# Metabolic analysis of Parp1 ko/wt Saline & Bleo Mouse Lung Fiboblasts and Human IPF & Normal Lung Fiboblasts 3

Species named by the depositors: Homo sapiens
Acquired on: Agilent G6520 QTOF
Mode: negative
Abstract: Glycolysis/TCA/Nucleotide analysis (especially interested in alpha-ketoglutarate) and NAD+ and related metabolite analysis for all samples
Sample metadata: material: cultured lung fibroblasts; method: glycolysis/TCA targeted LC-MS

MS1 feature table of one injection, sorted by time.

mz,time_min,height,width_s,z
570.281,10.96,2.4e3,13,1
223.019,10.96,1.5e3,22,-
210.930,10.96,1.3e3,23,-
884.003,10.96,1.1e3,39,-
187.043,10.96,1.1e3,14,-
892.493,10.96,8.2e2,17,-
568.266,10.97,4.0e3,14,1
968.300,10.97,8.0e2,13,-
624.205,11.01,8.8e2,15,-
602.224,11.02,1.9e3,12,1
545.271,11.02,1.6e3,14,-
757.981,11.04,1.1e3,29,-
580.241,11.04,9.9e2,15,-
850.385,11.07,9.1e2,10,-
465.102,11.09,2.8e3,24,-
283.081,11.09,1.2e3,24,-
857.974,11.11,3.2e3,56,1
856.979,11.11,1.8e3,58,-
1007.989,11.11,1.4e3,38,-
648.530,11.11,9.5e2,7,-
1176.223,11.11,9.3e2,31,-
780.033,11.11,9.2e2,11,-
789.521,11.11,8.7e2,8,-
212.839,11.12,3.4e3,34,-
826.404,11.12,8.4e2,20,-
496.267,11.14,3.5e3,12,1
520.264,11.14,1.5e3,14,1
239.115,11.14,8.4e2,17,-
443.255,11.16,2.2e3,58,-
766.443,11.16,1.3e3,14,-
164.038,11.16,1.1e3,44,-
467.099,11.16,9.0e2,25,-
444.251,11.16,8.9e2,6,-
96.922,11.17,2.2e3,41,-
144.870,11.17,9.2e2,21,-
1034.989,11.17,8.2e2,45,-
942.309,11.17,8.2e2,20,-
154.880,11.19,3.0e3,40,-
996.260,11.19,1.4e3,18,-
624.539,11.19,1.3e3,30,-
614.548,11.19,8.6e2,26,-
332.753,11.19,8.4e2,17,-
208.930,11.21,1.0e3,13,-
445.255,11.22,1.2e3,16,-
407.278,11.22,1.0e3,31,-
858.373,11.22,9.9e2,19,-
621.540,11.22,9.8e2,22,-
763.441,11.22,9.5e2,24,-
1005.969,11.24,2.1e3,53,-
249.035,11.24,1.7e3,12,-
911.335,11.24,1.1e3,23,-
226.967,11.24,8.7e2,35,-
707.483,11.24,8.7e2,13,-
589.569,11.24,8.6e2,22,-
197.807,11.26,1.6e3,26,-
677.504,11.26,1.4e3,23,-
1144.167,11.26,7.8e2,16,-
330.752,11.27,3.8e3,30,-
298.990,11.27,3.5e3,10,-
506.624,11.27,3.4e3,31,-
1032.246,11.27,1.2e3,27,-
863.242,11.27,1.0e3,42,-
908.341,11.27,9.3e2,17,-
971.284,11.27,8.7e2,14,-
383.114,11.29,3.6e3,14,-
130.050,11.29,2.5e3,16,-
256.996,11.29,2.2e3,10,-
882.355,11.29,1.2e3,21,-
417.116,11.29,1.1e3,10,-
969.295,11.29,1.0e3,21,-
590.565,11.29,1.0e3,22,-
941.313,11.29,8.5e2,20,-
959.976,11.31,3.0e3,56,-
790.426,11.31,2.3e3,27,-
738.459,11.31,2.2e3,25,-
755.982,11.31,1.9e3,66,-
256.993,11.31,1.9e3,11,-
682.498,11.31,1.4e3,21,-
274.791,11.31,1.3e3,34,-
883.999,11.31,1.3e3,15,-
332.748,11.31,1.1e3,24,-
269.068,11.31,9.6e2,9,-
591.564,11.31,9.0e2,22,-
450.662,11.31,8.4e2,25,-
441.071,11.31,7.9e2,14,-
440.678,11.32,2.9e3,30,-
616.550,11.32,2.7e3,26,-
448.666,11.32,2.4e3,28,-
566.581,11.32,1.9e3,28,-
650.521,11.32,1.6e3,22,-
764.443,11.32,1.5e3,18,-
648.523,11.32,1.5e3,23,-
910.337,11.32,1.5e3,26,-
732.465,11.32,1.3e3,25,-
1088.211,11.32,1.3e3,16,-
998.269,11.32,1.2e3,15,-
881.354,11.32,1.0e3,24,-
1000.270,11.32,1.0e3,22,-
826.393,11.32,9.5e2,14,-
388.710,11.34,3.0e3,28,-
382.720,11.34,2.1e3,35,-
674.508,11.34,1.6e3,26,-
883.352,11.34,1.3e3,10,-
914.334,11.34,1.3e3,20,-
646.527,11.34,1.3e3,17,-
802.407,11.34,1.1e3,15,-
1034.240,11.34,9.9e2,20,-
1059.227,11.34,9.0e2,19,1
199.802,11.34,8.3e2,10,-
676.505,11.36,3.7e3,25,-
160.998,11.36,3.2e3,16,-
736.460,11.36,3.2e3,22,1
622.541,11.36,3.0e3,24,-
146.080,11.36,3.0e3,10,-
498.636,11.36,2.7e3,27,-
556.594,11.36,2.4e3,28,-
854.375,11.36,2.3e3,22,1
1028.253,11.36,2.2e3,24,1
852.378,11.36,2.0e3,23,1
970.293,11.36,2.0e3,29,1
968.295,11.36,2.0e3,24,-
912.334,11.36,1.8e3,22,-
823.400,11.36,1.6e3,23,1
649.523,11.36,1.5e3,22,-
647.526,11.36,1.4e3,24,-
508.622,11.36,1.4e3,27,-
740.457,11.36,1.3e3,23,-
767.435,11.36,1.2e3,19,1
88.040,11.36,1.2e3,14,-
766.445,11.36,1.2e3,5,-
822.399,11.36,1.2e3,23,-
204.940,11.36,1.2e3,11,-
1146.165,11.36,1.1e3,13,1
250.037,11.36,1.1e3,11,-
883.362,11.36,1.0e3,9,-
258.996,11.36,1.0e3,12,-
913.327,11.36,9.5e2,17,-
974.289,11.36,9.3e2,26,-
276.061,11.37,3.8e3,11,1
734.465,11.37,2.4e3,24,1
129.029,11.37,2.0e3,6,-
800.410,11.37,1.9e3,26,-
1026.255,11.37,1.9e3,23,1
160.061,11.37,1.8e3,13,-
181.046,11.37,1.6e3,5,-
116.034,11.37,1.5e3,14,-
850.381,11.37,1.4e3,22,1
765.441,11.37,1.4e3,22,-
966.297,11.37,1.3e3,25,1
264.897,11.37,1.2e3,7,-
791.455,11.37,1.1e3,20,-
380.812,11.37,1.1e3,8,-
1056.233,11.37,9.5e2,13,-
103.039,11.37,9.2e2,18,-
999.273,11.37,8.8e2,20,-
228.986,11.37,8.5e2,6,-
880.358,11.37,8.3e2,25,-
1084.214,11.37,7.8e2,21,1
174.015,11.39,2.0e3,11,-
186.043,11.39,1.9e3,14,-
300.102,11.39,1.4e3,5,-
320.860,11.39,1.4e3,11,-
195.810,11.39,1.4e3,29,-
1086.208,11.39,1.2e3,21,-
910.031,11.39,1.1e3,18,-
162.995,11.39,1.1e3,15,-
789.468,11.39,1.0e3,18,-
324.844,11.39,9.7e2,10,-
1001.274,11.39,9.1e2,15,-
370.942,11.39,8.5e2,9,-
206.935,11.39,8.2e2,10,-
1089.204,11.39,7.9e2,18,1
1024.039,11.41,3.2e3,18,1
322.855,11.41,1.9e3,10,-
310.986,11.41,1.3e3,18,-
346.898,11.41,1.1e3,8,-
967.998,11.41,1.0e3,46,-
344.902,11.41,9.0e2,10,-
324.850,11.41,8.4e2,9,-
253.029,11.42,2.1e3,28,-
232.888,11.42,9.6e2,21,-
290.848,11.44,1.6e3,12,-
187.994,11.44,1.6e3,11,-
368.946,11.44,1.5e3,10,-
374.846,11.44,1.1e3,15,-
234.886,11.44,1.0e3,12,-
456.855,11.44,9.5e2,10,-
248.837,11.44,8.6e2,5,-
292.844,11.46,2.1e3,14,-
392.990,11.46,1.6e3,20,-
294.840,11.46,1.2e3,14,-
250.834,11.46,9.4e2,9,-
316.889,11.47,2.6e3,20,-
398.896,11.47,1.6e3,9,-
451.090,11.47,1.2e3,5,-
536.856,11.47,1.2e3,8,-
314.891,11.49,2.4e3,25,-
187.991,11.49,1.7e3,13,-
755.978,11.49,1.2e3,131,-
330.117,11.49,1.2e3,6,-
474.993,11.49,1.1e3,26,-
454.853,11.49,8.8e2,14,-
301.096,11.51,2.4e3,7,-
396.894,11.51,1.9e3,20,-
425.106,11.51,1.2e3,7,-
760.805,11.51,1.0e3,7,-
618.854,11.51,9.7e2,14,-
318.888,11.51,9.7e2,13,-
300.105,11.52,1.9e3,10,-
480.897,11.52,1.8e3,9,-
596.807,11.52,1.2e3,7,-
620.853,11.52,1.2e3,17,-
210.955,11.52,1.0e3,16,-
321.130,11.52,9.3e2,8,-
378.927,11.52,8.3e2,8,-
538.856,11.54,1.1e3,15,-
784.835,11.54,1.0e3,6,-
1052.560,11.54,9.9e2,12,-
514.810,11.54,8.2e2,4,-
320.970,11.56,1.8e3,8,-
560.899,11.56,1.7e3,27,-
642.898,11.56,1.6e3,31,-
176.042,11.56,1.2e3,7,-
1058.052,11.56,1.1e3,10,-
172.031,11.56,1.1e3,26,-
340.934,11.57,3.8e3,41,-
417.035,11.57,3.5e3,22,-
256.933,11.57,2.4e3,36,-
292.041,11.57,1.4e3,11,-
700.853,11.57,1.0e3,28,-
349.047,11.57,8.4e2,12,-
1057.800,11.57,8.1e2,12,2
335.033,11.59,2.9e3,32,-
478.899,11.59,1.7e3,16,-
644.892,11.59,1.7e3,11,-
234.998,11.59,1.5e3,13,-
692.963,11.59,1.4e3,9,-
702.852,11.59,1.3e3,23,-
189.037,11.59,1.2e3,7,-
456.045,11.59,9.4e2,15,-
562.896,11.61,1.6e3,14,-
398.891,11.61,1.5e3,21,-
480.892,11.61,1.3e3,5,-
157.011,11.61,1.1e3,19,-
121.031,11.61,1.1e3,19,-
1176.235,11.61,1.0e3,78,-
866.848,11.61,9.5e2,10,-
996.280,11.61,9.2e2,7,-
1042.039,11.61,9.1e2,6,-
585.947,11.61,8.6e2,20,-
726.892,11.62,1.6e3,48,-
608.901,11.62,1.5e3,13,-
807.979,11.62,1.5e3,23,-
258.933,11.62,1.3e3,11,-
663.042,11.62,1.0e3,21,-
704.841,11.62,8.7e2,15,-
724.894,11.64,1.5e3,14,-
656.988,11.64,1.2e3,9,-
499.037,11.66,1.9e3,23,-
60.017,11.66,1.5e3,70,-
258.930,11.66,1.4e3,21,-
808.889,11.66,1.4e3,33,-
171.137,11.66,1.3e3,28,-
827.265,11.66,8.8e2,24,-
504.943,11.67,2.4e3,20,-
550.947,11.67,2.0e3,9,-
581.039,11.67,1.6e3,25,-
866.834,11.67,1.0e3,5,-
527.990,11.67,1.0e3,13,-
784.847,11.67,9.8e2,31,-
782.856,11.67,9.8e2,19,-
584.943,11.69,3.5e3,40,-
422.938,11.69,2.6e3,26,-
267.028,11.69,2.1e3,11,-
750.928,11.69,1.6e3,35,-
830.922,11.69,1.4e3,17,-
832.917,11.69,1.3e3,8,-
634.945,11.69,1.0e3,17,-
349.039,11.69,9.6e2,18,-
342.930,11.69,8.1e2,25,-
171.097,11.71,1.1e3,19,-
431.039,11.71,1.0e3,21,-
786.846,11.71,8.4e2,22,-
282.975,11.72,3.1e3,68,-
668.941,11.72,2.1e3,34,-
253.032,11.72,1.4e3,16,-
526.903,11.72,1.4e3,12,-
257.045,11.72,9.5e2,17,-
227.068,11.72,9.2e2,10,-
648.899,11.72,8.0e2,22,-
586.942,11.74,2.4e3,25,-
724.899,11.74,1.3e3,22,-
253.216,11.74,9.1e2,24,-
502.941,11.76,3.5e3,50,-
692.974,11.76,2.1e3,8,-
307.025,11.76,1.3e3,49,-
1042.047,11.76,1.1e3,7,-
890.882,11.76,1.0e3,42,-
716.939,11.76,9.9e2,7,-
298.923,11.76,8.5e2,82,-
773.984,11.76,8.0e2,8,-
666.940,11.77,2.9e3,42,-
307.114,11.77,1.6e3,26,-
389.113,11.77,9.6e2,25,-
970.889,11.77,9.1e2,17,-
553.033,11.77,8.6e2,14,-
868.842,11.77,8.5e2,20,-
304.937,11.77,8.4e2,19,-
881.020,11.79,2.2e3,28,-
854.964,11.79,1.8e3,33,-
146.045,11.79,1.3e3,19,-
1042.040,11.79,1.2e3,233,-
1031.012,11.79,1.1e3,33,-
228.049,11.79,9.3e2,17,-
581.956,11.79,8.4e2,68,-
586.947,11.81,2.1e3,25,-
879.001,11.81,1.8e3,11,-
716.950,11.81,1.2e3,16,-
914.920,11.81,1.1e3,11,-
938.927,11.81,1.0e3,10,-
748.939,11.82,2.2e3,38,-
389.028,11.82,1.6e3,54,-
960.980,11.82,1.3e3,12,-
460.935,11.82,9.5e2,51,-
241.216,11.84,1.4e3,96,-
296.926,11.84,1.1e3,31,-
1042.961,11.84,1.1e3,13,-
972.876,11.84,9.8e2,35,-
528.899,11.84,9.4e2,30,-
974.864,11.84,8.2e2,20,-
866.854,11.84,8.0e2,11,-
198.974,11.86,3.4e3,73,-
797.012,11.86,2.8e3,34,-
610.985,11.86,2.5e3,46,-
994.928,11.86,1.1e3,17,-
388.940,11.86,8.0e2,31,-
830.921,11.87,1.3e3,6,-
316.886,11.87,1.3e3,17,-
528.982,11.89,3.0e3,53,1
881.004,11.89,2.1e3,10,-
285.098,11.89,1.5e3,11,-
471.030,11.89,1.1e3,27,-
591.018,11.89,1.0e3,22,-
984.990,11.89,1.0e3,18,-
960.965,11.91,1.3e3,33,-
914.908,11.91,1.3e3,51,-
1018.942,11.91,9.1e2,19,-
550.947,11.92,2.6e3,14,-
634.034,11.92,2.1e3,49,-
484.978,11.92,1.9e3,76,-
912.929,11.92,1.2e3,25,-
192.960,11.92,8.2e2,15,-
320.971,11.94,3.1e3,104,-
856.959,11.94,1.7e3,30,-
131.080,11.94,9.3e2,21,-
200.972,11.96,1.2e3,57,-
832.926,11.96,1.2e3,8,-
936.939,11.96,1.2e3,8,-
455.012,11.96,1.1e3,58,-
480.949,11.96,8.5e2,8,-
281.979,11.96,8.3e2,33,-
830.936,11.97,1.4e3,10,-
59.084,11.97,1.2e3,101,-
296.925,11.97,1.1e3,17,-
552.943,11.97,1.1e3,8,-
130.086,11.97,9.6e2,43,-
537.015,11.97,8.4e2,36,-
143.021,11.99,2.7e3,85,-
422.938,11.99,1.9e3,4,-
363.984,11.99,1.8e3,61,-
609.989,11.99,1.2e3,7,-
154.062,11.99,1.0e3,19,-
499.039,11.99,9.4e2,14,-
171.100,11.99,8.9e2,17,-
224.023,12.01,2.2e3,73,-
445.986,12.01,1.4e3,33,-
798.943,12.01,1.1e3,38,-
984.969,12.01,1.1e3,11,-
696.981,12.01,1.0e3,9,-
642.894,12.01,9.3e2,8,-
948.841,12.01,7.8e2,33,-
820.990,12.02,1.9e3,43,-
692.962,12.02,1.8e3,12,-
902.992,12.02,1.3e3,14,-
322.967,12.02,1.3e3,110,-
526.903,12.02,1.2e3,11,-
143.107,12.02,9.6e2,47,-
772.977,12.04,3.2e3,55,-
609.984,12.04,1.1e3,30,-
225.097,12.04,1.0e3,23,-
562.913,12.04,8.2e2,5,-
283.065,12.06,1.8e3,21,-
634.945,12.06,1.1e3,22,-
419.112,12.06,9.4e2,34,-
754.934,12.06,7.9e2,23,-
938.944,12.07,1.1e3,36,-
388.943,12.07,9.0e2,6,-
716.022,12.09,1.4e3,7,-
340.986,12.09,1.2e3,12,-
1042.954,12.09,9.7e2,21,-
